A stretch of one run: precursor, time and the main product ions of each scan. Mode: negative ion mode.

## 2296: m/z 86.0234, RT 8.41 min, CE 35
86.0235 100
62.8952 15
68.0511 13
72.9274 12
77.0085 12

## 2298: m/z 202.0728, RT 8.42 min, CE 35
61.9872 100
202.0727 70
162.0540 60
175.9741 58
100.9512 39
122.8931 38
83.1170 37
55.0389 36
65.0133 34
63.9318 33
69.8987 33
75.8718 30

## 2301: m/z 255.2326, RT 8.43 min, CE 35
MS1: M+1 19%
255.2327 100
172.9760 1

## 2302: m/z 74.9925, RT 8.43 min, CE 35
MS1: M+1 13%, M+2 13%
74.9925 100
59.9660 1

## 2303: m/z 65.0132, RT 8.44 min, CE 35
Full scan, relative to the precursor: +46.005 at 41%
65.0133 100
58.9488 1

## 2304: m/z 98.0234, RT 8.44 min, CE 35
98.0235 100
53.9534 5
62.9132 4

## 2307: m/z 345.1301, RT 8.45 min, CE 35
345.1303 100
219.0770 91
161.0710 84
191.0818 72
251.1041 58
218.9034 54
133.0760 44
173.0711 43
179.0820 43
149.0708 39
163.0868 35
201.0660 33
237.0874 31
207.0771 29
189.0662 29
205.0611 25
119.0604 21
315.1186 18

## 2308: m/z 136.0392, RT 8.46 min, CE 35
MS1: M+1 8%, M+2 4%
92.0492 100
136.0393 87
118.0397 64
63.9612 47
96.0317 44
77.9643 39
106.0398 30
80.0495 28
106.0573 25
93.0450 25
55.9784 25
106.1242 22
54.0582 22
59.9469 22

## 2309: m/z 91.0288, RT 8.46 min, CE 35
91.0289 100
74.9895 38
50.0024 22
75.9610 5
64.0181 5
59.9660 4
65.0133 3
59.0126 2

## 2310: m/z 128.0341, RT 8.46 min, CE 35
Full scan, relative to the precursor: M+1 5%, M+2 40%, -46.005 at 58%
128.0342 100
79.9561 5
82.0286 4
86.9828 2
56.9201 2
70.8922 2
51.0179 2

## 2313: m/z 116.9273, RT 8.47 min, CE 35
116.9273 100
99.9245 20
90.0084 3
73.0282 2

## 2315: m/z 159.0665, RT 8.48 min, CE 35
78.9176 100
159.0665 65
74.9925 53
106.0398 42
132.0556 42
65.0133 40
85.0282 27
115.0753 24
76.9901 21
118.0399 19
61.9871 15
129.0182 14
141.0181 11
97.0646 11
93.0526 10
119.0477 10
132.9829 8
97.0282 8

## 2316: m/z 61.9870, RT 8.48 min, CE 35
61.9871 100
61.9951 17

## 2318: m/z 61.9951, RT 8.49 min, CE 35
61.9871 100
61.9951 16

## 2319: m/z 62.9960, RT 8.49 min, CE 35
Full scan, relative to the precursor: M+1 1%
62.9961 100
60.9919 1

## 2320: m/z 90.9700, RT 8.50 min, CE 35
90.9701 100
74.9895 22
50.0024 19
59.9661 3
65.0133 3
75.9610 2
64.0180 1
60.8933 1
61.9011 1

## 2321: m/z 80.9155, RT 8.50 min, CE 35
80.9156 100
65.0133 1

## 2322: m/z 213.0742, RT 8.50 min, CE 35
213.0779 100
64.9690 21
149.1155 12
63.9612 10
147.0999 8
142.0041 5
93.0527 4
141.0005 4
92.0493 3
136.0427 3
157.0151 2
137.0462 2
156.0114 2
65.9684 2
148.1122 1

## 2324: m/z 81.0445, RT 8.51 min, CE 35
81.0445 100
65.0133 22

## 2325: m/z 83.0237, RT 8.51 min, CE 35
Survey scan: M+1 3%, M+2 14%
83.0238 100
66.9580 5
65.0133 1

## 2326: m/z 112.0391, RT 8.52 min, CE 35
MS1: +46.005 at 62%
112.0392 100
72.2126 51
63.6765 50
107.5869 48
58.4296 47
69.1336 44
69.1717 44
96.2786 43
69.2078 42
79.4687 42
58.8055 42
69.1841 42
58.2356 41
60.7631 40
58.1470 40
72.2341 40

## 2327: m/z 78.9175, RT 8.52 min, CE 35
78.9176 100
78.9656 1

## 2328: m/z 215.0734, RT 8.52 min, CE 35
215.0737 100
66.9649 22
65.9570 11
149.1156 10
148.9610 9
147.0999 9
143.9999 5
144.0082 5
93.0526 4
142.9964 4
92.0494 3
138.0386 2
174.9401 2
132.9830 2
159.0106 2
139.0419 2
74.9926 1
158.0075 1

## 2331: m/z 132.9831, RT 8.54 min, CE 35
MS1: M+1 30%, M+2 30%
132.9832 100
93.0001 13
74.9925 8
65.0133 5
106.0398 4
74.9896 2
91.0290 2
82.0399 1
67.0288 1
71.9971 1
92.0322 1
75.9155 1
115.0206 1
78.0000 1
56.9699 1

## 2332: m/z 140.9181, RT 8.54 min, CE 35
74.9925 100
63.9612 4

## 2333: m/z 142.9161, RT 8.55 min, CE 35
76.9901 100
80.9155 21
99.9245 15
116.0241 10
101.0706 7
102.9057 6
86.8800 6
67.9251 6
80.9179 6
87.0845 5
110.1420 5

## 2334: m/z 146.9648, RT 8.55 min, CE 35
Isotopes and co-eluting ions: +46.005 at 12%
61.9871 100
105.0445 7

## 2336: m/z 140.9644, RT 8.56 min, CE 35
74.9925 100
63.9612 6

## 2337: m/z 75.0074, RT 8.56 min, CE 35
59.9660 100

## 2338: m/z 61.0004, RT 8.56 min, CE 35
60.9919 100

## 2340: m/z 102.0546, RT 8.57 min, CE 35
102.0548 100
73.0282 63
61.9871 8
75.9933 6
53.0224 4

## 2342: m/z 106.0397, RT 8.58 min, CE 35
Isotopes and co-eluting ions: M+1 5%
106.0398 100
65.0133 15
64.0180 11
59.9953 5
79.0290 1

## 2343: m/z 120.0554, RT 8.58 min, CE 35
120.0556 100
61.9872 7
80.9155 6
79.0290 3
65.0133 3
65.9973 2
56.9134 2
76.0446 2
81.9731 2

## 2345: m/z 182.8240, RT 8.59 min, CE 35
182.8242 100
78.9176 58
80.9156 57
76.9901 4

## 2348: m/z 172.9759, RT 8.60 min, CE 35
132.9832 100
172.9759 81
154.9464 69
74.9925 42
90.9701 20
132.0556 16
91.0289 7
119.0239 6
65.0132 6
67.0289 5
146.0714 5
106.0399 4
146.0350 4

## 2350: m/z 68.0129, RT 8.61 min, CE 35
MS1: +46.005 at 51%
68.0129 100
50.0024 35
65.9973 3

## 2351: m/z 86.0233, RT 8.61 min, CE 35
86.0234 100
63.9701 12
63.9771 12
63.9874 11
62.0391 10

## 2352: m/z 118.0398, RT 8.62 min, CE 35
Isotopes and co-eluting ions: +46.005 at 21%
118.0398 100
78.9175 45
100.9246 39
64.0180 32
65.0132 30
77.0131 21
91.0289 19
96.0676 12
111.9961 10
110.1338 10

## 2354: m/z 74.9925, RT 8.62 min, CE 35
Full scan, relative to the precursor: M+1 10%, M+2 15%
74.9925 100
59.9660 1

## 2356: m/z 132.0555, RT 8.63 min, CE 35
91.0289 100
132.0556 82
67.0289 70
105.0446 30
81.0445 19
65.0133 13
64.0180 7
93.0001 6
77.0132 5
50.0024 5

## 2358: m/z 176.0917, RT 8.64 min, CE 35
82.0650 100
176.0919 86
78.9177 63
126.0550 13
134.0347 11
97.9302 11
114.0548 10
144.0654 9
135.9816 8
88.0390 8
136.0394 6
134.0711 6
153.9651 6
64.0082 6
60.9918 5
149.9615 5
103.8768 5
108.0553 5

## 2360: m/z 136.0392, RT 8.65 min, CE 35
78.9176 100
106.0399 14
67.0290 13
136.0390 13
118.0400 11
95.0239 10
77.9643 9
96.0318 9
94.0399 9
70.0356 8

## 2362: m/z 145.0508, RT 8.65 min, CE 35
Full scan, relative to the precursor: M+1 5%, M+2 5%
118.0399 100
145.0509 31
77.0132 10
100.9246 10
80.9969 5
93.8618 4

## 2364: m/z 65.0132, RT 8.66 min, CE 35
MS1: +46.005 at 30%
65.0132 100
64.0054 3
64.9690 1
63.9611 1

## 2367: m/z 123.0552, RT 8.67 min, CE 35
81.0445 100
123.0553 86
82.0286 35
58.0285 24
64.0181 14
96.0443 9
65.0133 8
60.9920 8
99.0145 7
79.0290 7
56.9945 7
74.9598 6
101.8768 6
58.8903 6

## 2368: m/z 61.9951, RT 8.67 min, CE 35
61.9871 100
61.9951 21

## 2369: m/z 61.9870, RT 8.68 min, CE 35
61.9871 100
61.9951 22

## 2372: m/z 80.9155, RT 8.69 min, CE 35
80.9156 100

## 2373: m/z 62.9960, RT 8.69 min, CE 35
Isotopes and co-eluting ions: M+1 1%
62.9961 100

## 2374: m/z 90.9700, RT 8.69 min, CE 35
90.9701 100
74.9896 17
50.0024 13
64.0180 3
75.9610 3
59.9661 3
65.0133 2
59.0125 1
75.8717 1
66.0398 1
58.0633 1

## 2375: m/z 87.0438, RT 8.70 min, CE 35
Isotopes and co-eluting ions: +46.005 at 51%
87.0439 100
76.0115 4
83.0478 4
62.9209 4

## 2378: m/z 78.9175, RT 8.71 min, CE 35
78.9177 100

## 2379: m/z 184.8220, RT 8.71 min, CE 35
80.9156 100
184.8221 89

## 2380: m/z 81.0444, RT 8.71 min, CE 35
80.9155 100

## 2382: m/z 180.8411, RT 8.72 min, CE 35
180.8411 100
78.9176 64
99.9245 18
74.9925 5
80.9155 4

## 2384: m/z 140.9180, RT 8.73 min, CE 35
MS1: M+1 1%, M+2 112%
74.9926 100
78.9176 30
73.6515 13
132.7527 12
66.1166 11
110.7498 11
97.6872 11
99.7127 11
54.3331 11
73.6846 11
56.0960 10

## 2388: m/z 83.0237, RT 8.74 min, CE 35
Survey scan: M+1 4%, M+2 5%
83.0238 100
66.9579 3
68.0004 1
65.0134 1

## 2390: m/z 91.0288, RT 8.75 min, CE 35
91.0289 100
50.0024 23
74.9895 20
64.0180 5
59.9661 3
75.9610 3
65.0133 2
59.0125 2

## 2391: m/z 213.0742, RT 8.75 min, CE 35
213.0779 100
64.9690 20
149.1155 12
63.9612 9
147.0998 7
142.0041 4
93.0527 4
141.0005 3
157.0150 3
136.0427 3
92.0493 3
156.0114 2
65.9684 2
137.0464 2
148.1121 1
146.0965 1

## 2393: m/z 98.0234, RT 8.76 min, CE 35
98.0235 100
95.9785 5
63.9128 5

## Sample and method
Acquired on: Q Exactive
Method: HILIC negative mode DDA
Dose: 90 nM
Time: 12 hours
Setting: Puget Sound seawater, 8 m depth, summer
Material: marine particulate matter on filter
Latitude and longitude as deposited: 48.15 N, 123.01 W
Treatment: 13C7,15N-labelled homarine
Study: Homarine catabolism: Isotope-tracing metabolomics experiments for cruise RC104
